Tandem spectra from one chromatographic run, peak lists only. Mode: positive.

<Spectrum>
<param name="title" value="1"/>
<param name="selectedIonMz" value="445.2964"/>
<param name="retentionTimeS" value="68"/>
<productMz>255.173 353.255 395.275 396.277 409.290 413.286 414.286 427.302 428.304 443.295</productMz>
<RelativeIntensity>6 20 62 13 18 100 29 30 10 7</RelativeIntensity>
</Spectrum>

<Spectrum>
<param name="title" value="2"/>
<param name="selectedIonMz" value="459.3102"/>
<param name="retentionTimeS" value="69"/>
<productMz>212.177 237.174 269.187 367.268 368.270 409.289 410.291 427.301 428.303 429.305</productMz>
<RelativeIntensity>5 5 5 18 5 71 17 100 28 4</RelativeIntensity>
</Spectrum>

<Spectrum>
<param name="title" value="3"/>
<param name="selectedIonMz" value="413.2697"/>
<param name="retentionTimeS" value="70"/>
<productMz>181.138 255.173 353.257 354.258 395.278 396.281 397.280</productMz>
<RelativeIntensity>4 6 23 7 100 18 5</RelativeIntensity>
</Spectrum>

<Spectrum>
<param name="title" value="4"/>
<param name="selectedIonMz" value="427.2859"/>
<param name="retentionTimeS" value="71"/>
<productMz>167.158 195.154 212.178 269.185 367.271 368.272 395.274 409.290 410.292 413.285</productMz>
<RelativeIntensity>4 4 5 6 23 5 6 100 25 6</RelativeIntensity>
</Spectrum>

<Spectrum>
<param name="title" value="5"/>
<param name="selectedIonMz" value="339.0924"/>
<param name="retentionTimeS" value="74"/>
<productMz>258.898 261.074 262.080 263.064 269.075 277.101 294.916 297.133 298.134 321.096</productMz>
<RelativeIntensity>9 100 16 10 7 12 9 37 9 30</RelativeIntensity>
</Spectrum>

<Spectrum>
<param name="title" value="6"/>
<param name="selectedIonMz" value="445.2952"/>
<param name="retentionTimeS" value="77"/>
<productMz>255.175 353.257 395.278 396.281 409.293 413.289 414.289 427.304 428.307 443.298</productMz>
<RelativeIntensity>5 17 54 14 18 100 25 28 7 5</RelativeIntensity>
</Spectrum>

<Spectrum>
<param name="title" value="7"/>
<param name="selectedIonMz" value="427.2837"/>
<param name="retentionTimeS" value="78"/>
<productMz>195.153 212.180 257.196 269.186 367.270 368.272 409.292 410.293</productMz>
<RelativeIntensity>4 4 3 4 20 4 100 20</RelativeIntensity>
</Spectrum>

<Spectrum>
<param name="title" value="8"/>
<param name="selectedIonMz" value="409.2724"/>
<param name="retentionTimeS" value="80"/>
<productMz>181.140 223.161 235.070 240.184 255.171 353.257 395.275</productMz>
<RelativeIntensity>5 6 4 4 7 33 100</RelativeIntensity>
</Spectrum>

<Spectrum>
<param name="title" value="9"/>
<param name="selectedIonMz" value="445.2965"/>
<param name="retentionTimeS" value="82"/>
<productMz>255.175 353.256 367.271 395.278 396.280 409.292 413.290 414.290 427.305 428.306</productMz>
<RelativeIntensity>6 17 5 60 14 20 100 22 28 8</RelativeIntensity>
</Spectrum>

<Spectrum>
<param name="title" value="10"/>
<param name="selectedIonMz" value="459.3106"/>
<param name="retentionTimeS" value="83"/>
<productMz>195.154 212.180 237.173 269.188 367.271 368.274 409.293 410.295 427.305 428.306</productMz>
<RelativeIntensity>4 5 5 5 20 5 77 17 100 28</RelativeIntensity>
</Spectrum>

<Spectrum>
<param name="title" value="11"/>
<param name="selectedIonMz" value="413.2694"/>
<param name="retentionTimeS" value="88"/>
<productMz>255.174 353.255 354.256 395.276 396.278 397.279</productMz>
<RelativeIntensity>4 21 4 100 21 3</RelativeIntensity>
</Spectrum>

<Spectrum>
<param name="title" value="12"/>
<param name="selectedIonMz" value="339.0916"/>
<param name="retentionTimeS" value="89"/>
<productMz>148.999 233.055 251.060 261.075 262.077 269.073 277.107 293.078 297.132 321.094</productMz>
<RelativeIntensity>6 5 7 100 16 11 6 5 12 24</RelativeIntensity>
</Spectrum>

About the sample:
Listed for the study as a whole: Streptomyces cattleya RLe1, Streptomyces mobaraensis RLe3, Streptomyces albospinus RLe7, Streptomyces lividans RLe9
Mass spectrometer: micrOTOF-Q II
Time: 96 hours
Medium: solid medium
Dataset: Lychnophora ericoides Endophytes Coculture 02
